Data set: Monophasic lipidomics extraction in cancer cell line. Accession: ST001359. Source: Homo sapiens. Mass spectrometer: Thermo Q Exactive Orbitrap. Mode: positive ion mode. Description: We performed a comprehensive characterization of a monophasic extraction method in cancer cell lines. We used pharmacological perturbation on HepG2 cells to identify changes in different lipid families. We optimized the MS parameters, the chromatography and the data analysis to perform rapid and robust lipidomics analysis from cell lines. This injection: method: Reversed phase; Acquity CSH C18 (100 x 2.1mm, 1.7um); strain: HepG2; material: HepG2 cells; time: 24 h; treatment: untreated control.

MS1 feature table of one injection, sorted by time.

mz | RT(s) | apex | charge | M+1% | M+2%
771.5143 | 440 | 9.5e5 | - | - | -
836.6338 | 440 | 6.7e5 | 1 | 52 | -
749.5323 | 440 | 6.4e5 | - | - | -
313.2735 | 440 | 4.9e5 | 1 | 26 | -
382.8654 | 440 | 3.3e5 | - | - | -
474.8259 | 440 | 2.6e5 | - | - | -
690.5430 | 441 | 2.3e6 | 1 | 40 | 11
852.5579 | 441 | 1.3e6 | 1 | 45 | -
700.4904 | 441 | 4.9e5 | 1 | 39 | -
771.5639 | 441 | 4.0e5 | - | - | -
750.5639 | 442 | 3.8e6 | 1 | 44 | 11
954.6031 | 442 | 4.2e5 | 1 | 63 | -
871.5318 | 442 | 2.8e5 | 1 | 62 | -
900.6011 | 443 | 4.5e6 | 1 | 53 | 15
848.5436 | 443 | 9.7e5 | 1 | 84 | 26
651.5340 | 443 | 9.2e5 | 1 | 40 | -
613.5186 | 443 | 8.5e5 | 1 | 35 | -
895.5281 | 443 | 7.1e5 | 1 | 48 | 20
861.6093 | 443 | 5.3e5 | - | - | -
536.5037 | 443 | 5.0e5 | 1 | 34 | -
1020.5583 | 443 | 3.2e5 | 1 | 68 | -
928.5903 | 444 | 4.3e6 | 1 | 54 | 19
890.5743 | 444 | 2.8e6 | 1 | 53 | 18
736.4886 | 444 | 1.8e6 | 1 | 43 | -
804.5503 | 444 | 1.6e6 | 1 | 53 | -
744.6238 | 444 | 1.1e6 | - | - | -
933.5461 | 444 | 9.7e5 | 1 | 49 | 17
744.4985 | 444 | 8.8e5 | - | - | -
911.5537 | 444 | 7.7e5 | 1 | 55 | 24
864.5107 | 444 | 6.6e5 | 1 | 47 | -
774.5649 | 444 | 6.3e5 | - | - | -
873.5464 | 444 | 5.3e5 | 1 | 59 | -
745.4872 | 444 | 4.6e5 | - | - | -
589.5199 | 444 | 4.4e5 | 1 | 37 | -
786.5793 | 444 | 4.3e5 | - | - | -
902.5291 | 444 | 3.7e5 | 1 | 64 | -
856.4456 | 444 | 3.5e5 | 1 | 48 | -
820.5204 | 444 | 3.4e5 | - | - | -
788.5883 | 444 | 3.2e5 | - | - | -
1046.6614 | 444 | 3.0e5 | 1 | 63 | -
573.4875 | 444 | 2.8e5 | 1 | 47 | -
783.5108 | 444 | 2.7e5 | - | - | -
895.6265 | 444 | 2.5e5 | 1 | 44 | -
1024.6759 | 445 | 6.6e5 | 1 | 61 | -
867.5760 | 445 | 5.0e5 | - | - | -
802.6082 | 445 | 2.7e5 | 1 | 35 | -
831.6566 | 445 | 2.1e5 | - | - | -
636.4955 | 445 | 2.0e5 | - | - | -
725.5578 | 446 | 9.0e5 | 1 | 39 | -
676.5281 | 446 | 6.3e5 | 1 | 36 | -
932.5275 | 446 | 3.3e5 | - | - | -
719.6082 | 446 | 3.2e5 | - | - | -
886.5597 | 446 | 3.0e5 | - | - | -
760.4868 | 447 | 2.8e6 | 1 | 45 | 11
862.6531 | 447 | 2.4e6 | 1 | 51 | 11
734.5326 | 447 | 1.2e6 | 1 | 56 | 9
880.4444 | 447 | 6.2e5 | 1 | 37 | -
597.4885 | 447 | 4.7e5 | - | - | -
825.6084 | 447 | 4.3e5 | 1 | 68 | 38
819.5143 | 447 | 3.3e5 | - | - | -
782.4709 | 447 | 2.8e5 | - | - | -
778.5898 | 447 | 2.3e5 | - | - | -
831.6004 | 447 | 2.2e5 | - | - | -
726.5074 | 448 | 5.6e6 | 1 | 50 | 14
797.5288 | 448 | 4.1e6 | - | - | -
909.5449 | 448 | 3.7e6 | 1 | 53 | -
882.6002 | 448 | 2.1e6 | 1 | 57 | 17
340.2924 | 448 | 1.4e6 | 1 | 12 | -
876.6658 | 448 | 8.6e5 | 1 | 59 | -
813.5028 | 448 | 4.7e5 | 1 | 31 | -
928.6330 | 448 | 3.0e5 | 1 | 58 | -
921.5466 | 448 | 2.5e5 | - | - | -
715.5448 | 448 | 2.4e5 | - | - | -
1030.5739 | 448 | 2.2e5 | - | - | -
808.5110 | 448 | 1.5e6 | 1 | 42 | -
931.5268 | 448 | 5.9e5 | - | - | -
925.5162 | 448 | 4.7e5 | - | - | -
756.4612 | 448 | 4.2e5 | - | - | -
757.1065 | 448 | 2.4e5 | - | - | -
668.5446 | 448 | 2.0e5 | - | - | -
686.5570 | 449 | 1.6e6 | 1 | 41 | 16
770.4974 | 449 | 3.2e5 | - | - | -
768.4932 | 449 | 2.4e5 | - | - | -
339.2891 | 449 | 6.0e6 | - | - | -
627.5346 | 449 | 5.8e6 | 1 | 41 | 10
986.6071 | 449 | 5.7e6 | 1 | 52 | 21
775.5474 | 449 | 5.7e6 | 1 | 36 | 9
887.5640 | 449 | 5.3e6 | 1 | 55 | 17
748.5123 | 449 | 5.0e6 | 1 | 42 | -
906.6496 | 449 | 2.1e6 | 1 | 64 | 23
916.5890 | 449 | 1.2e6 | 1 | 57 | 16
850.4991 | 449 | 5.2e5 | 1 | 48 | -
863.6233 | 449 | 3.0e5 | - | - | -
817.6436 | 449 | 2.3e5 | - | - | -
776.5801 | 450 | 2.3e6 | 1 | 53 | -
1181.7514 | 450 | 2.1e6 | 1 | 64 | 28
821.5898 | 450 | 1.9e6 | - | - | -
800.5807 | 450 | 1.2e6 | 1 | 57 | -
716.5575 | 450 | 8.4e5 | 1 | 55 | -
815.5419 | 450 | 6.4e5 | - | - | -
762.5108 | 450 | 4.9e5 | - | - | -
563.5043 | 450 | 3.2e5 | - | - | -
768.5549 | 451 | 5.6e6 | 1 | 64 | -
676.4904 | 451 | 3.0e6 | 1 | 34 | -
782.6441 | 451 | 1.1e6 | - | - | -
367.3357 | 451 | 1.1e6 | - | - | -
623.5053 | 451 | 1.1e6 | 1 | 52 | -
906.4596 | 451 | 8.8e5 | 1 | 40 | -
838.5517 | 451 | 5.9e5 | - | - | -
802.4786 | 451 | 5.3e5 | - | - | -
845.5846 | 451 | 5.2e5 | - | - | -
678.5418 | 451 | 3.6e5 | - | - | -
798.5285 | 452 | 4.3e6 | 1 | 39 | -
702.5464 | 452 | 1.0e6 | - | - | -
494.5660 | 452 | 5.7e5 | - | - | -
750.5657 | 453 | 3.3e6 | 1 | 57 | -
823.5338 | 453 | 3.2e6 | - | - | -
704.0532 | 453 | 2.9e6 | 1 | 52 | -
276.5810 | 453 | 1.1e6 | - | - | -
845.5145 | 453 | 7.0e5 | - | - | -
429.3724 | 453 | 6.8e5 | - | - | -
275.3515 | 453 | 4.4e5 | - | - | -
850.5988 | 454 | 7.2e5 | - | - | -
383.3299 | 454 | 2.4e5 | - | - | -
828.5476 | 455 | 4.5e6 | 1 | 55 | 15
805.9601 | 455 | 9.2e5 | - | - | -
502.4982 | 455 | 4.7e5 | - | - | -
385.3457 | 455 | 2.1e5 | - | - | -
883.5267 | 455 | 3.9e6 | 1 | 45 | -
778.5351 | 455 | 3.5e6 | 1 | 37 | -
726.5090 | 455 | 3.1e6 | - | - | -
824.5351 | 455 | 1.9e6 | 1 | 53 | -
840.5463 | 455 | 9.4e5 | - | - | -
757.6138 | 455 | 8.5e5 | - | - | -
685.5676 | 455 | 6.0e5 | - | - | -
721.5798 | 457 | 2.9e6 | 1 | 50 | -
520.5098 | 457 | 1.9e6 | 1 | 31 | -
933.5504 | 457 | 1.6e6 | - | - | -
707.0370 | 458 | 3.0e6 | 1 | 45 | -
818.5892 | 458 | 1.8e6 | - | - | -
271.7788 | 458 | 5.3e5 | - | - | -
706.0571 | 459 | 3.8e6 | 1 | 34 | -
826.4927 | 459 | 3.4e6 | 1 | 43 | -
717.5319 | 459 | 2.3e6 | - | - | -
744.4939 | 459 | 1.8e6 | 1 | 49 | -
819.5905 | 459 | 1.8e6 | - | - | -
793.6472 | 459 | 1.5e6 | - | - | -
272.9768 | 459 | 1.4e6 | - | - | -
808.6595 | 459 | 6.9e5 | - | - | -
814.5391 | 461 | 3.9e6 | - | - | -
866.5773 | 461 | 1.6e6 | - | - | -
804.5523 | 462 | 2.8e6 | 1 | 41 | -
970.6090 | 462 | 2.3e6 | - | - | -
811.5921 | 462 | 1.1e6 | - | - | -
698.5589 | 463 | 2.9e6 | - | - | -
678.5454 | 463 | 1.4e6 | - | - | -
852.5144 | 464 | 3.2e6 | 1 | 51 | -
774.5276 | 464 | 1.9e6 | - | - | -
858.5219 | 465 | 4.3e6 | 1 | 75 | 27
743.5448 | 465 | 2.8e6 | 2 | 72 | -
770.5118 | 465 | 2.7e6 | 1 | 53 | -
661.5262 | 465 | 1.2e6 | - | - | -
863.6829 | 465 | 1.1e6 | - | - | -
651.5361 | 466 | 4.5e6 | 1 | 32 | -
244.9383 | 466 | 3.7e6 | - | - | -
819.6620 | 466 | 2.3e6 | - | - | -
243.9733 | 466 | 1.5e6 | - | - | -
845.6134 | 466 | 1.1e6 | - | - | -
385.7538 | 466 | 3.8e5 | - | - | -
734.0900 | 467 | 3.0e6 | - | - | -
1109.8208 | 467 | 1.7e6 | - | - | -
243.0161 | 467 | 2.2e5 | - | - | -
732.4280 | 468 | 5.1e6 | - | - | -
244.9449 | 468 | 9.9e5 | - | - | -
892.5923 | 469 | 4.0e6 | 1 | 60 | -
510.4887 | 469 | 2.9e6 | 1 | 36 | -
732.0130 | 469 | 2.5e6 | 3 | 77 | -
492.4768 | 469 | 2.2e6 | - | - | -
623.5020 | 470 | 3.1e6 | 1 | 51 | -
536.1658 | 470 | 2.1e6 | 1 | 52 | -
736.5138 | 470 | 1.9e6 | - | - | -
605.5418 | 470 | 1.2e6 | - | - | -
804.5488 | 471 | 2.2e6 | 1 | 62 | -
623.4708 | 471 | 1.3e6 | - | - | -
802.6017 | 471 | 8.3e5 | - | - | -
909.5448 | 472 | 3.1e6 | - | - | -
757.0552 | 472 | 9.0e5 | - | - | -
781.5539 | 473 | 5.9e6 | - | - | -
759.1187 | 473 | 4.2e6 | 2 | 99 | -
758.0013 | 473 | 2.0e6 | - | - | -
759.6844 | 473 | 1.6e6 | - | - | -
798.5888 | 473 | 1.2e6 | - | - | -
851.5607 | 473 | 1.1e6 | - | - | -
918.6052 | 474 | 6.1e6 | 1 | 57 | 19
728.5244 | 474 | 4.6e6 | 1 | 58 | 21
653.5489 | 474 | 2.1e6 | - | - | -
913.5786 | 474 | 1.8e6 | - | - | -
641.5501 | 474 | 1.4e6 | - | - | -
901.5763 | 474 | 1.3e6 | - | - | -
265.1427 | 474 | 2.5e5 | - | - | -
